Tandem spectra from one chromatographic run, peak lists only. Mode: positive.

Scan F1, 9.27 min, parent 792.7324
792.7357 (100)
607.5556 (13)
691.6492 (4)
734.5665 (3)
606.5513 (2)
651.5483 (2)
775.5947 (1)
696.5782 (1)
264.2700 (1)
651.5162 (1)
775.5512 (1)
605.5236 (1)
605.5444 (1)
564.6166 (1)
732.5861 (1)
719.5259 (1)
756.6047 (1)
734.7277 (1)
184.0768 (1)
466.5311 (1)

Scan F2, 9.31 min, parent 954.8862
564.6076 (100)
896.6993 (11)
641.6281 (5)

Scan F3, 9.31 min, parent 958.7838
900.7388 (100)
958.7910 (51)
680.6176 (18)
184.0723 (6)
301.1382 (4)

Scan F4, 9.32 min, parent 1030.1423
466.5327 (100)
1030.1366 (18)
1012.8778 (5)

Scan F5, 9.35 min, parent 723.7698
688.6300 (100)
663.4545 (29)
723.7635 (28)
424.3876 (17)
339.2904 (15)
423.3830 (13)
340.2922 (12)
426.4038 (9)
706.6430 (8)
425.4030 (7)
338.2788 (5)
337.2722 (5)
88.1132 (5)
608.5731 (5)
551.3227 (4)

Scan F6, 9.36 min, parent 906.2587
906.2563 (100)
429.0862 (16)
355.0706 (10)
341.0181 (5)
281.0514 (4)
221.0855 (3)
283.2636 (2)
295.1003 (2)
847.6999 (1)
207.0301 (1)
503.1137 (1)
415.0428 (1)
311.2969 (1)
894.6779 (1)
824.6682 (1)
889.2261 (1)
504.3307 (1)
818.8118 (1)
489.0521 (1)
147.0639 (1)
818.8412 (1)
632.4965 (1)

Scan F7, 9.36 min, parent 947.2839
947.2915 (100)
382.4405 (7)
383.4452 (7)
59.0637 (5)
859.8193 (3)
888.7067 (3)
184.0772 (2)
425.5005 (2)
887.6124 (2)
846.7291 (2)
888.7397 (1)
354.4023 (1)
944.6225 (1)
923.6874 (1)
922.7354 (1)
894.6804 (1)
862.5758 (1)
504.3354 (1)
424.4777 (1)
924.7280 (1)
424.4995 (1)
184.0651 (1)

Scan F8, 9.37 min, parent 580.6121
302.1451 (100)
301.1409 (94)
534.5950 (34)
562.6052 (11)
563.5807 (9)
59.0639 (5)
562.6480 (4)

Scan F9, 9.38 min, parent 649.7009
591.6264 (100)
631.6439 (92)
548.5759 (41)
593.6185 (40)
265.2701 (28)
562.5979 (26)
264.2675 (23)
59.0642 (21)
590.6163 (21)
604.6357 (16)
631.6046 (16)
647.5792 (15)
565.5958 (14)
613.6329 (12)
102.1288 (12)
562.5847 (12)
576.6083 (11)
253.2641 (11)
632.6559 (10)
366.3755 (10)
310.3037 (10)
593.5802 (9)

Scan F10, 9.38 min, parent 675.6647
640.6288 (100)
360.3522 (16)
675.6671 (12)

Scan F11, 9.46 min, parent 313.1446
149.0237 (100)
91.0562 (89)
313.1415 (54)
205.0852 (32)
121.0291 (6)
253.2138 (5)
210.9307 (5)
65.0383 (5)
239.0654 (4)

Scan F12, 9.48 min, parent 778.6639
743.6174 (100)
473.3305 (28)
221.0468 (21)
605.5507 (12)
761.6154 (11)
663.6221 (10)
480.5452 (8)
237.0391 (8)
193.0155 (7)
761.6457 (6)
489.3225 (6)
725.5975 (5)
461.2838 (4)

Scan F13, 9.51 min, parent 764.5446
493.4243 (100)
521.4560 (46)
519.4399 (45)
547.4710 (40)
465.3926 (22)
575.5018 (21)
764.5472 (10)
491.4078 (10)
579.5323 (9)
747.6456 (5)
467.4097 (5)
549.4869 (4)

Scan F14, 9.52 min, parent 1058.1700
480.5502 (100)
1058.1687 (19)
481.5543 (7)

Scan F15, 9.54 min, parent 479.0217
88.1123 (100)
89.1173 (17)

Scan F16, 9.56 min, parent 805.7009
805.6945 (100)
690.6466 (38)
59.0625 (4)
480.5499 (3)
620.5669 (2)
414.2810 (2)
184.0730 (2)

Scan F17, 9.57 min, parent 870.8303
480.5494 (100)
592.6387 (17)
870.8181 (5)

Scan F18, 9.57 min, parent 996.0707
977.8573 (100)
480.5475 (11)
996.0716 (9)
264.2681 (6)
577.5745 (5)

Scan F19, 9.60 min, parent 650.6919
592.6390 (100)
650.6910 (55)
59.0639 (15)

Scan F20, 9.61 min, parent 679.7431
592.6383 (100)
679.7431 (18)
88.1136 (12)

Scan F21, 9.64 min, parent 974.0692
382.4421 (100)
974.0681 (54)
592.6458 (5)

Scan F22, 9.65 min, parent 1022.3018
1003.8710 (100)
1022.3129 (75)
1004.8864 (42)
264.2694 (19)
603.5901 (18)
265.2705 (11)
602.5945 (9)
239.2359 (9)
596.6000 (8)
621.5941 (6)
559.5681 (6)
622.6292 (6)
620.6198 (6)
558.5547 (5)
402.2941 (5)
604.5891 (5)
604.6151 (5)
578.6074 (4)
240.2381 (4)

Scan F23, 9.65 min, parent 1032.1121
592.6357 (100)
440.4848 (61)
1032.1133 (36)

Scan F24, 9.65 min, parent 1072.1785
480.5504 (100)
1072.1803 (30)

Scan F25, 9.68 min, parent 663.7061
663.7017 (100)
576.6078 (90)
607.3869 (60)
551.3270 (49)
495.2671 (48)
439.2022 (13)
88.1134 (6)
604.6390 (5)
383.1378 (5)

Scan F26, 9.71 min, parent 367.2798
88.1137 (100)
89.1167 (39)
322.3105 (8)

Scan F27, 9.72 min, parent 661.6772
661.6809 (100)
383.4445 (29)
324.3636 (15)
382.4464 (8)
643.6579 (7)
644.6698 (6)
619.6554 (5)
593.6456 (4)
352.4028 (3)
603.6430 (3)
382.4194 (2)
494.5672 (2)
603.6158 (2)
644.5538 (2)
602.6412 (2)
643.7280 (2)
633.6619 (2)
301.1427 (2)
282.3172 (1)
338.3422 (1)

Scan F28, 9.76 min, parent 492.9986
102.1279 (100)
284.3386 (19)
435.2303 (9)
103.1275 (9)
109.1033 (6)
60.0884 (5)

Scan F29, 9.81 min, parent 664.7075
664.7078 (100)
606.6516 (54)
608.3949 (17)
496.2700 (12)
552.3378 (11)
646.6152 (7)
284.2958 (5)
647.6636 (4)
495.2650 (4)
440.2112 (3)
629.6506 (3)
59.0634 (3)
340.3531 (3)
551.3267 (3)

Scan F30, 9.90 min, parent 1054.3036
1054.2937 (100)
1035.8927 (13)
355.0684 (8)
429.0922 (6)
281.0531 (5)
1036.9247 (4)
1035.9307 (4)
341.0171 (3)
503.1065 (3)
221.0856 (3)
1036.8975 (3)
415.0359 (2)
1030.9036 (2)
654.6492 (2)
1036.8676 (2)
577.1378 (2)
369.1261 (2)
635.6152 (1)
207.0287 (1)
1037.2684 (1)
508.5795 (1)
503.1389 (1)

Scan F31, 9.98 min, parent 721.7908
620.6658 (100)
721.7924 (98)
606.5483 (47)
580.5449 (44)
508.5824 (34)
102.1283 (17)
634.6821 (16)
509.5907 (15)
214.1544 (6)
451.2214 (6)
704.7501 (6)
606.5890 (5)
510.5740 (5)

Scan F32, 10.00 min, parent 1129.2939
508.5821 (100)
509.5855 (84)

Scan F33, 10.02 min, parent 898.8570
508.5817 (100)
601.5117 (15)
881.7512 (13)
600.5084 (13)
599.4987 (8)

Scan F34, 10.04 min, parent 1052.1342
1033.9196 (100)
508.5815 (81)
1052.1357 (70)
633.6345 (8)
264.2687 (6)
632.6301 (5)

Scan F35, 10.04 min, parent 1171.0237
508.5807 (100)
1171.0297 (58)

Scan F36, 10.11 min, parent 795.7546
522.4615 (100)
550.4927 (79)
524.4778 (61)
521.4581 (52)
549.4888 (32)
523.4729 (30)
552.5099 (19)
496.4426 (14)
578.5229 (14)
495.4397 (9)
551.5048 (7)

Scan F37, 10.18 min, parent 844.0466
659.5900 (100)
184.0707 (86)
565.6085 (59)
825.6927 (56)
573.5037 (42)
825.8282 (39)
564.6226 (37)
689.6399 (36)
184.0815 (32)
826.8106 (28)
565.6354 (28)
534.6249 (27)
663.6445 (25)
690.6292 (15)
547.4842 (14)
185.0733 (12)
826.7193 (6)
825.7294 (6)

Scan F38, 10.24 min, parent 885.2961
885.2889 (100)
580.8315 (28)
581.8331 (20)
612.8887 (11)
613.8899 (8)
563.5023 (7)
612.8669 (4)
867.7556 (4)
564.5095 (4)
579.8188 (3)
611.8652 (3)
611.5082 (3)
868.7787 (3)
625.5197 (2)
600.4968 (2)
868.7313 (2)
582.8265 (2)
575.5048 (2)
614.5040 (1)

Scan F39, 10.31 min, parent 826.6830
552.4951 (100)
553.5035 (73)
551.4948 (73)
826.6789 (39)
548.6135 (32)
554.5129 (31)
580.5331 (21)
555.5187 (19)
526.4842 (17)
525.4778 (15)
581.5302 (13)
549.4854 (12)
550.4821 (12)
579.5203 (8)
527.4807 (8)
550.5046 (8)
577.5159 (7)
523.4714 (6)
524.4670 (5)
578.5201 (5)

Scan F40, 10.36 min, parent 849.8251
576.5053 (100)
550.4898 (83)
578.5200 (83)
575.5020 (75)
549.4863 (63)
577.5172 (59)
552.5064 (38)
604.5381 (25)
551.5021 (24)
832.7463 (15)
603.5352 (10)
847.0560 (5)

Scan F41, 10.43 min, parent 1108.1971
1108.1919 (100)
536.6122 (92)

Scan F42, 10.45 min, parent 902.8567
603.5252 (100)
602.5215 (90)
605.5405 (59)
604.5369 (55)
601.5180 (39)
885.7811 (38)
867.7714 (6)
629.5428 (5)

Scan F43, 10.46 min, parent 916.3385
916.3382 (100)
611.8786 (73)
612.8853 (69)
613.8914 (37)
610.8734 (12)
614.8943 (5)

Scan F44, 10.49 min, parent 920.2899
615.8983 (100)
614.8937 (88)
613.8917 (35)

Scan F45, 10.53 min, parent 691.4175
413.2647 (100)
691.4165 (34)
370.3542 (29)
301.1377 (29)
369.3508 (21)
340.3432 (4)

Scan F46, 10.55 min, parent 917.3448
917.3475 (100)
612.8853 (60)
613.8922 (36)
611.8774 (5)
614.8965 (3)

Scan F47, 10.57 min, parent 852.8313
579.5239 (100)
578.5208 (92)
552.5057 (51)
553.5090 (50)
577.5179 (32)
551.5009 (22)
550.4896 (5)

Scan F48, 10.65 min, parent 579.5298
301.1414 (100)
579.5314 (36)

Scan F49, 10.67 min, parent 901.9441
603.5347 (100)
602.5237 (64)
601.5190 (40)
604.5361 (31)
884.7809 (12)
605.5494 (10)
511.5633 (8)
885.7921 (6)
356.3909 (5)
510.5606 (5)
357.3941 (4)

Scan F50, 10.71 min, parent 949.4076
949.4018 (100)
644.9488 (26)
612.8963 (14)
645.9575 (13)
613.8864 (10)
933.7915 (6)
565.6400 (5)
564.6419 (5)
645.9236 (4)
611.8657 (2)
930.8967 (2)
612.8654 (1)
643.9524 (1)

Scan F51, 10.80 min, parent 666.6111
565.6492 (100)
648.6224 (54)
369.3518 (53)
564.6364 (14)
605.6375 (14)
551.5031 (13)
264.2731 (10)
648.6724 (9)
608.6587 (8)
630.6146 (6)
549.5767 (5)
630.6357 (5)

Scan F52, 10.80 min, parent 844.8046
566.6495 (100)
565.6464 (89)
564.6442 (26)
659.5959 (23)
184.0736 (17)
844.7962 (4)

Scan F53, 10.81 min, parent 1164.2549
1164.2582 (100)
564.6462 (83)
1146.0339 (14)
651.6422 (13)
650.6425 (10)
633.6319 (10)
632.6364 (7)
885.7693 (6)

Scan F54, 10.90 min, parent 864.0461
564.5426 (100)
590.5596 (79)
563.5421 (43)
589.5569 (35)
846.7986 (22)
578.5266 (18)
592.5702 (5)

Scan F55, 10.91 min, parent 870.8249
870.8298 (100)
582.5440 (48)
581.5406 (35)
583.5469 (29)
580.5347 (16)
592.6682 (5)
591.6615 (4)

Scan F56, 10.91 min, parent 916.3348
916.3362 (100)
611.8773 (43)
612.8882 (34)
613.8833 (13)
610.8759 (5)
614.8896 (4)
617.5514 (2)

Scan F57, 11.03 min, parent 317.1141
317.1158 (100)
256.9854 (17)
300.2703 (9)
88.1158 (2)
282.2469 (2)

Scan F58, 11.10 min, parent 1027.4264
634.9349 (100)
1027.4272 (88)
633.9296 (14)
760.0202 (12)
635.9350 (8)

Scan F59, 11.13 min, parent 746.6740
369.3517 (100)
605.5465 (69)
746.6815 (68)
184.0717 (20)
729.7578 (12)
631.5575 (8)

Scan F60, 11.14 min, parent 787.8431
787.8439 (100)
184.0728 (25)
769.6559 (3)
607.6117 (2)
689.6509 (2)
625.6435 (2)
625.6178 (1)

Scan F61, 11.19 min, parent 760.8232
760.8231 (100)
184.0732 (47)
340.3575 (12)

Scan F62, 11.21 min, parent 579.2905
301.1406 (100)
579.2885 (20)

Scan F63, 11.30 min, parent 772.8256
772.8240 (100)
754.6183 (30)
592.5620 (14)
574.5581 (8)
264.2665 (7)
562.5504 (3)
369.3456 (2)
184.0738 (2)
576.5931 (2)
610.5818 (2)
252.2699 (1)

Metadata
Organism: Mus musculus
Study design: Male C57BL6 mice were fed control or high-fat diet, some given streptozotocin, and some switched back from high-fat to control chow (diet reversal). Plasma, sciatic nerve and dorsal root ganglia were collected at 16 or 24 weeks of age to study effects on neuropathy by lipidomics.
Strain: C57BL/6
Time: 24 weeks of age
Material: dorsal root ganglia
Treatment: control diet
Project: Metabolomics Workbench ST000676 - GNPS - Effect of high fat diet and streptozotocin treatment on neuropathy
